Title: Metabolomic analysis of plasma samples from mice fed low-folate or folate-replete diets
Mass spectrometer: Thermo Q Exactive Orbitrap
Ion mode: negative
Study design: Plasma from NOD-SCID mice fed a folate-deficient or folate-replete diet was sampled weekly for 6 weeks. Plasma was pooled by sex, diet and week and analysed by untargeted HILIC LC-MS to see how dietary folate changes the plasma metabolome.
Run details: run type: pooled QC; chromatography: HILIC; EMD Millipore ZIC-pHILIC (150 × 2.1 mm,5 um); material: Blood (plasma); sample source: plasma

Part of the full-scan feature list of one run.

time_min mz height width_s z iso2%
7.23 255.133 1.4e5 14 - -
7.23 121.082 6.1e4 14 - -
7.23 330.998 5.1e4 19 - -
7.23 262.029 4.8e4 13 - -
7.23 254.104 4.7e4 58 - -
7.23 138.860 4.4e4 54 - -
7.23 470.010 4.0e4 37 - -
7.23 396.866 3.9e4 67 - -
7.23 192.024 3.6e4 17 - -
7.25 250.073 2.3e5 15 - -
7.25 248.925 1.9e5 15 - -
7.25 250.923 1.5e5 15 - -
7.25 372.972 1.3e5 15 - -
7.25 868.983 1.2e5 17 - -
7.25 117.069 5.4e4 13 - -
7.25 152.987 5.3e4 12 - -
7.25 377.143 5.2e4 62 - -
7.25 371.976 4.4e4 11 - -
7.25 171.042 3.8e4 18 - -
7.27 149.046 4.3e5 15 1 -
7.27 364.982 1.9e5 13 - -
7.27 294.994 1.2e5 15 - -
7.27 152.024 1.1e5 14 - -
7.27 116.068 9.5e4 12 - -
7.27 358.881 8.3e4 46 - -
7.27 366.981 8.3e4 12 - -
7.27 179.022 4.8e4 13 - -
7.27 327.161 4.7e4 15 - -
7.27 190.073 4.6e4 18 - -
7.29 191.020 4.8e5 21 - -
7.29 281.114 8.9e4 26 - -
7.29 390.982 5.5e4 19 - -
7.29 344.148 3.9e4 20 - -
7.31 253.020 7.8e4 14 - -
7.31 241.958 5.4e4 14 - -
7.31 908.925 3.5e4 14 - -
7.33 239.959 1.0e5 15 - -
7.33 162.961 6.8e4 58 - -
7.33 850.905 4.8e4 28 - -
7.33 228.932 4.6e4 34 - -
7.33 125.036 4.4e4 86 - -
7.33 729.345 4.3e4 11 - -
7.33 228.994 3.8e4 38 - -
7.35 304.067 7.2e4 15 - -
7.35 312.012 4.8e4 40 - -
7.35 253.118 4.7e4 7 - -
7.37 298.914 9.8e4 43 - -
7.37 165.077 9.2e4 13 - -
7.37 305.030 4.1e4 8 - -
7.39 181.037 1.1e5 13 - -
7.39 850.739 4.1e4 23 - -
7.41 319.068 1.5e5 14 - -
7.41 276.932 9.5e4 82 - -
7.41 122.968 6.7e4 40 - -
7.41 247.119 6.4e4 20 - -
7.41 364.085 4.7e4 8 - -
7.43 632.176 2.2e5 145 - -
7.43 326.962 2.0e5 11 1 -
7.43 404.939 1.4e5 12 1 -
7.43 140.072 1.2e5 137 - -
7.43 280.904 6.9e4 40 - -
7.43 315.073 3.5e4 27 - -
7.45 345.024 9.2e4 11 - -
7.45 174.978 6.5e4 12 - -
7.47 300.040 2.0e5 64 1 -
7.47 251.102 1.6e5 12 - -
7.47 175.073 1.1e5 12 - -
7.47 132.067 9.7e4 13 - -
7.47 298.094 9.7e4 13 - -
7.47 366.081 9.3e4 18 - -
7.47 310.130 7.6e4 85 - -
7.47 257.116 7.5e4 12 - -
7.47 156.067 5.0e4 67 - -
7.47 154.049 4.6e4 11 - -
7.47 119.067 4.4e4 12 - -
7.47 276.109 4.2e4 21 - -
7.47 294.036 3.6e4 11 - -
7.49 325.145 6.1e4 14 - -
7.49 79.957 5.5e4 63 - -
7.49 260.013 4.9e4 11 - -
7.49 411.091 4.9e4 41 - -
7.49 300.073 4.3e4 13 - -
7.49 226.109 3.6e4 72 - -
7.51 288.022 1.7e5 12 - -
7.53 292.892 1.3e5 53 - -
7.53 215.104 5.4e4 15 - -
7.53 361.152 3.5e4 19 - -
7.55 243.088 5.1e4 95 - -
7.55 125.097 3.9e4 23 - -
7.57 402.135 1.3e5 19 1 -
7.57 317.113 6.2e4 6 - -
7.59 261.135 5.1e4 18 - -
7.59 215.141 3.7e4 12 - -
7.59 361.075 3.6e4 8 - -
7.61 151.062 2.1e5 12 - -
7.61 869.719 1.4e5 24 - -
7.61 967.022 1.1e5 20 - -
7.61 308.014 6.5e4 22 - -
7.63 376.072 1.8e5 15 1 -
7.63 249.008 1.6e5 15 - -
7.63 308.082 6.2e4 21 - -
7.63 861.556 3.6e4 40 - -
7.65 966.800 1.6e5 26 - -
7.65 271.094 8.1e4 17 - -
7.65 236.106 7.4e4 146 - -
7.65 239.093 4.3e4 38 - -
7.65 95.025 4.0e4 64 - -
7.65 236.025 3.8e4 18 - -
7.67 966.356 1.8e5 33 - -
7.67 218.023 1.3e5 18 - -
7.67 966.244 1.2e5 20 - -
7.67 870.219 1.1e5 15 - -
7.67 310.903 8.4e4 55 - -
7.67 180.058 8.0e4 12 - -
7.67 333.013 8.0e4 11 - -
7.67 159.030 5.5e4 14 - -
7.67 870.318 4.5e4 19 - -
7.67 521.945 3.5e4 14 - -
7.69 232.925 4.1e5 51 - -
7.69 242.042 2.2e5 20 1 -
7.69 163.040 2.1e5 15 - -
7.69 217.120 1.9e5 13 - -
7.69 269.000 8.1e4 14 - -
7.69 233.925 7.6e4 25 - -
7.69 869.519 6.9e4 21 2 -
7.69 421.080 6.3e4 15 - -
7.69 413.137 6.0e4 17 - -
7.69 337.899 5.3e4 32 - -
7.69 431.107 5.1e4 12 - -
7.69 184.062 5.0e4 143 - -
7.69 258.015 4.8e4 21 - -
7.69 190.091 4.5e4 17 - -
7.69 869.269 4.5e4 7 - -
7.70 287.125 4.3e5 18 1 -
7.70 399.098 2.6e5 11 1 -
7.70 269.115 2.2e5 18 1 14
7.70 401.183 2.0e5 15 - -
7.70 432.010 1.3e5 14 1 -
7.70 594.213 1.2e5 13 1 60
7.70 415.133 1.1e5 14 - -
7.70 414.000 9.4e4 14 - -
7.70 869.619 8.8e4 37 2 -
7.70 586.181 7.6e4 11 - -
7.70 342.044 6.6e4 14 - -
7.70 362.019 6.4e4 12 - -
7.70 349.151 5.4e4 18 - -
7.70 372.095 4.9e4 19 - -
7.70 234.922 4.7e4 58 - -
7.70 336.022 4.5e4 14 - -
7.70 401.158 4.2e4 20 - -
7.72 189.091 2.9e5 14 - -
7.72 142.999 2.1e5 28 - -
7.72 405.105 2.1e5 14 1 -
7.72 966.912 1.3e5 17 - -
7.72 869.919 1.2e5 13 - -
7.72 795.242 1.1e5 13 1 -
7.72 302.136 9.9e4 15 - -
7.72 207.997 5.3e4 11 - -
7.72 342.168 5.2e4 20 - -
7.72 330.998 5.0e4 15 - -
7.72 141.067 4.0e4 28 - -
7.72 442.037 3.9e4 13 - -
7.72 341.162 3.8e4 14 - -
7.72 270.998 3.6e4 13 - -
7.74 885.557 3.9e5 74 1 23
7.74 168.078 3.8e5 14 1 -
7.74 966.467 2.5e5 7 - -
7.74 180.061 1.6e5 9 - -
7.74 119.035 1.5e5 17 - -
7.74 403.178 1.2e5 13 - -
7.74 409.125 1.1e5 12 - -
7.74 119.050 1.1e5 15 - -
7.74 604.240 7.4e4 11 - -
7.74 369.111 7.2e4 20 - -
7.74 172.071 6.5e4 13 - -
7.74 386.183 5.1e4 49 - -
7.74 392.147 4.8e4 12 - -
7.74 805.269 4.6e4 11 - -
7.74 406.903 4.2e4 105 - -
7.74 384.001 4.2e4 15 - -
7.74 306.077 4.2e4 49 - -
7.74 427.088 4.1e4 14 - -
7.74 180.056 4.0e4 11 - -
7.74 396.168 3.7e4 75 - -
7.74 300.121 3.6e4 51 - -
7.76 286.971 1.9e5 12 - -
7.76 208.994 1.8e5 13 - -
7.76 289.105 8.9e4 27 - -
7.76 155.002 7.1e4 11 - -
7.76 253.020 6.3e4 15 - -
7.76 227.104 6.0e4 20 - -
7.76 302.056 5.2e4 17 - -
7.76 461.978 4.1e4 17 - -
7.76 228.050 4.0e4 15 - -
7.76 363.057 3.8e4 15 - -
7.78 212.076 2.8e5 18 1 -
7.78 966.578 2.1e5 28 - -
7.78 252.069 5.8e4 19 - -
7.78 869.416 4.2e4 34 - -
7.78 364.949 3.8e4 9 - -
